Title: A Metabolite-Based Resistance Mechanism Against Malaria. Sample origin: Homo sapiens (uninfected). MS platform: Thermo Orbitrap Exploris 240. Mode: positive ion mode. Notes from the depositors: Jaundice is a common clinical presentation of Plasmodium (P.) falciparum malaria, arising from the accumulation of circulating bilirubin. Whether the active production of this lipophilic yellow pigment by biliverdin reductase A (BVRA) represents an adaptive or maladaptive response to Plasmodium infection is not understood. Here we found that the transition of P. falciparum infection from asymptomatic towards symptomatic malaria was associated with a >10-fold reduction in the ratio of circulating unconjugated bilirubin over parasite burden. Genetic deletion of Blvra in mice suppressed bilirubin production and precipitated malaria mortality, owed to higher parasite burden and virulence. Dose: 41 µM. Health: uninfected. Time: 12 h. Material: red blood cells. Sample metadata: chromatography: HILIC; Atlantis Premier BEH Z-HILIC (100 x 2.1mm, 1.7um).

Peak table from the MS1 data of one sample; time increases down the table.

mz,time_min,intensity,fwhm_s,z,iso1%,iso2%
190.9792,6.90,7.1e4,64,-,-,-
447.3421,6.90,5.9e4,9,-,-,-
132.1017,6.91,5.8e5,14,-,-,-
119.0894,6.91,5.8e5,12,1,3,35
88.0755,6.91,4.2e5,6,-,-,-
162.1122,6.91,4.1e5,6,-,-,-
185.9832,6.91,1.4e5,126,-,-,-
200.1214,6.91,1.3e5,16,-,-,-
182.0785,6.93,4.7e5,9,1,10,-
198.0525,6.93,4.6e5,9,1,8,10
161.0938,6.93,7.6e4,9,-,-,-
113.1072,6.95,3.6e5,10,-,-,-
83.0602,6.95,2.0e5,19,-,-,-
204.1338,6.96,4.9e5,8,1,8,-
70.0650,6.96,1.6e5,6,-,-,-
375.3213,6.96,1.2e5,41,-,-,-
241.1625,6.96,1.1e5,29,-,-,-
204.1035,6.96,8.3e4,8,-,-,-
218.1497,6.98,4.6e5,9,1,8,-
184.9853,6.98,2.7e5,19,1,8,-
203.1315,6.98,1.7e5,7,-,-,-
241.1462,6.98,9.7e4,25,-,-,-
388.3166,6.98,7.3e4,26,-,-,-
174.1061,6.98,5.2e4,13,-,-,-
175.1157,6.99,5.8e5,5,-,-,-
184.1330,6.99,1.3e5,12,1,16,-
100.0755,6.99,9.4e4,10,-,-,-
362.2281,6.99,8.4e4,6,-,-,-
241.0946,6.99,6.6e4,7,-,-,-
188.1279,7.01,5.0e5,16,-,-,-
194.1384,7.01,3.7e5,14,1,9,-
172.1330,7.01,3.0e5,12,1,11,-
115.1228,7.01,2.7e5,26,1,12,-
185.1282,7.01,1.3e5,7,-,-,-
225.1207,7.01,1.2e5,7,-,-,-
241.1465,7.01,8.5e4,16,-,-,-
157.1334,7.01,7.5e4,38,-,-,-
116.1068,7.01,5.8e4,31,-,-,-
221.0919,7.02,8.6e4,11,-,-,-
194.1173,7.04,4.7e5,16,-,-,-
106.0861,7.04,2.6e5,21,-,-,-
203.1462,7.04,1.5e5,7,-,-,-
204.1361,7.04,1.1e5,6,-,-,-
241.1481,7.04,8.1e4,7,-,-,-
175.1438,7.05,4.0e5,11,1,9,-
167.1541,7.05,1.4e5,69,-,-,-
174.1083,7.05,1.1e5,7,-,-,-
182.1649,7.07,9.1e4,44,-,-,-
303.8834,7.07,7.7e4,8,-,-,-
146.0810,7.10,4.1e5,10,1,8,-
114.0660,7.10,2.8e5,112,-,-,-
175.1093,7.10,5.9e4,10,-,-,-
494.8110,7.12,3.3e5,7,1,16,-
470.8111,7.12,1.5e5,7,-,-,-
260.9928,7.12,1.4e5,7,-,-,-
511.8376,7.12,8.5e4,7,-,-,-
237.0868,7.12,6.2e4,9,-,-,-
121.0844,7.12,6.0e4,6,-,-,-
330.0507,7.12,5.2e4,5,-,-,-
535.8375,7.12,5.2e4,10,-,-,-
158.0922,7.13,1.5e5,8,-,-,-
196.0942,7.13,8.8e4,10,-,-,-
283.1320,7.13,7.7e4,6,-,-,-
120.0839,7.15,2.7e5,10,-,-,-
278.1166,7.15,1.5e5,8,1,10,-
117.0675,7.15,1.1e5,9,-,-,-
160.0343,7.15,8.5e4,6,-,-,-
261.1305,7.15,6.3e4,33,-,-,-
225.1264,7.15,5.2e4,57,-,-,-
88.0755,7.16,2.8e5,4,1,8,-
64.0157,7.16,1.6e5,31,-,-,-
601.3185,7.16,1.4e5,6,1,30,-
170.9697,7.16,9.9e4,9,-,-,-
186.9435,7.16,5.3e4,9,-,-,-
203.2228,7.18,2.7e5,7,1,13,-
228.1591,7.18,9.1e4,10,-,-,-
188.1279,7.21,4.7e5,8,-,-,-
113.1072,7.22,4.0e5,6,-,-,-
64.0157,7.22,1.9e5,4,-,-,-
100.1119,7.22,1.6e5,29,-,-,-
194.1173,7.24,4.8e5,7,-,-,-
112.0949,7.24,1.1e5,62,-,-,-
241.1461,7.24,6.6e4,11,-,-,-
170.1173,7.26,5.3e5,5,1,9,-
188.1279,7.27,4.2e5,9,-,-,-
279.0930,7.27,5.6e4,80,-,-,-
115.1228,7.29,3.7e5,11,-,-,-
130.1589,7.29,3.2e5,24,-,-,-
143.1541,7.29,1.2e5,35,-,-,-
190.1435,7.29,8.8e4,6,-,-,-
145.1698,7.29,6.3e4,40,-,-,-
86.9084,7.30,3.2e5,3,-,-,-
88.0755,7.30,2.7e5,20,-,-,-
90.0912,7.30,1.3e5,59,-,-,-
364.3417,7.30,6.7e4,86,-,-,-
240.1803,7.32,1.4e5,33,-,-,-
117.1384,7.32,1.1e5,36,-,-,-
74.0945,7.32,7.9e4,6,-,-,-
292.0556,7.32,5.2e4,6,-,-,-
184.1806,7.33,1.8e5,36,1,16,-
393.3387,7.33,6.8e4,11,1,36,-
184.0942,7.35,3.5e5,11,1,8,-
162.1072,7.35,1.9e5,11,-,-,-
74.0977,7.35,6.5e4,14,-,-,-
173.0782,7.35,5.6e4,17,-,-,-
115.1228,7.36,3.5e5,10,-,-,-
184.9853,7.36,2.9e5,14,-,-,-
64.0157,7.36,2.3e5,12,-,-,-
100.1119,7.36,1.6e5,13,-,-,-
182.1649,7.36,1.5e5,19,-,-,-
284.2064,7.36,1.4e5,69,-,-,-
470.8111,7.36,7.0e4,9,-,-,-
69.0446,7.36,6.5e4,83,-,-,-
83.0602,7.38,1.9e5,6,1,8,-
217.1043,7.38,9.3e4,29,-,-,-
165.0578,7.38,8.2e4,9,-,-,-
214.1435,7.38,8.2e4,11,-,-,-
210.1963,7.38,6.9e4,42,-,-,-
143.0814,7.39,5.5e4,8,-,-,-
132.1017,7.41,4.8e5,10,-,-,-
113.1072,7.41,4.2e5,20,1,9,-
139.1228,7.41,3.3e5,79,-,-,-
215.1388,7.41,2.9e5,6,1,10,-
102.1275,7.41,1.8e5,17,-,-,-
114.0912,7.41,1.3e5,40,-,-,-
125.9376,7.41,1.3e5,8,-,-,-
156.1494,7.41,6.9e4,30,-,-,-
118.1225,7.41,6.4e4,76,-,-,-
241.1477,7.41,5.8e4,6,-,-,-
146.1650,7.42,5.3e5,5,1,10,-
189.1231,7.42,9.8e4,12,-,-,-
116.1068,7.42,7.2e4,25,-,-,-
194.1173,7.44,4.8e5,7,-,-,-
305.1479,7.44,2.5e5,5,-,-,-
83.0602,7.44,2.0e5,19,-,-,-
307.1434,7.44,1.0e5,4,-,-,-
127.9351,7.44,5.3e4,9,-,-,-
189.0522,7.45,1.0e5,11,-,-,-
182.0808,7.47,3.5e5,4,-,-,-
246.0161,7.47,3.4e5,5,1,8,31
368.2193,7.47,1.3e5,11,1,21,-
246.1082,7.47,6.6e4,5,-,-,-
102.0912,7.48,2.6e5,5,-,-,-
230.1516,7.48,1.3e5,5,-,-,-
85.0282,7.48,1.2e5,5,-,-,-
156.0420,7.48,9.8e4,17,-,-,-
323.2172,7.48,8.2e4,4,-,-,-
694.6788,7.48,7.6e4,8,-,-,-
266.1515,7.48,7.5e4,10,-,-,-
315.1564,7.48,6.7e4,9,-,-,-
612.7160,7.48,6.4e4,6,-,-,-
74.0980,7.48,5.5e4,17,-,-,-
233.0783,7.50,4.2e5,9,1,9,10
140.9947,7.50,3.4e5,5,-,-,-
554.7722,7.50,5.5e4,6,-,-,-
201.0652,7.50,5.3e4,5,-,-,-
231.0990,7.50,5.2e4,11,-,-,-
277.1044,7.52,5.1e5,12,1,14,7
190.1435,7.52,2.7e5,6,1,10,-
284.0294,7.52,1.1e5,5,-,-,-
459.3076,7.52,8.3e4,15,1,36,-
347.1827,7.52,8.0e4,13,-,-,-
445.2920,7.52,6.3e4,29,-,-,-
367.9908,7.52,6.0e4,4,-,-,-
202.1435,7.53,2.7e5,10,-,-,-
321.1306,7.53,1.9e5,18,1,15,-
401.2659,7.53,6.7e4,12,-,-,-
188.1011,7.55,3.8e5,8,-,-,-
165.0543,7.55,1.4e5,9,-,-,-
409.1829,7.55,6.6e4,24,-,-,-
415.2815,7.55,6.0e4,15,-,-,-
241.1633,7.55,5.7e4,12,-,-,-
81.9876,7.56,1.2e5,6,-,-,-
302.9875,7.56,6.9e4,8,-,-,-
257.9926,7.58,4.9e5,13,1,10,16
489.3181,7.58,6.1e4,26,-,-,-
60.3037,7.59,1.2e5,5,-,-,-
124.9284,7.59,8.0e4,5,-,-,-
206.8790,7.61,9.6e4,6,-,-,-
192.1226,7.62,3.5e5,3,-,-,-
190.9117,7.62,1.1e5,30,-,-,-
425.9151,7.62,1.1e5,12,1,14,-
122.9293,7.62,6.9e4,4,-,-,-
300.0839,7.64,3.0e5,5,1,11,-
503.3336,7.64,6.9e4,15,-,-,-
112.8955,7.65,2.0e5,18,-,-,-
338.0397,7.65,1.5e5,5,-,-,-
509.8762,7.65,1.0e5,11,-,-,-
422.0012,7.65,7.7e4,4,-,-,-
290.8637,7.65,7.7e4,9,-,-,-
230.0786,7.67,5.7e5,6,1,8,-
207.8889,7.67,4.3e5,7,-,-,-
126.9205,7.67,2.0e5,13,-,-,-
526.7565,7.67,1.5e5,22,-,-,-
290.8608,7.67,1.3e5,10,-,-,-
797.6138,7.67,1.3e5,10,-,-,-
264.0127,7.67,1.3e5,13,-,-,-
276.8710,7.67,1.1e5,23,-,-,-
341.9538,7.67,8.4e4,14,-,-,-
292.8553,7.67,7.8e4,10,-,-,-
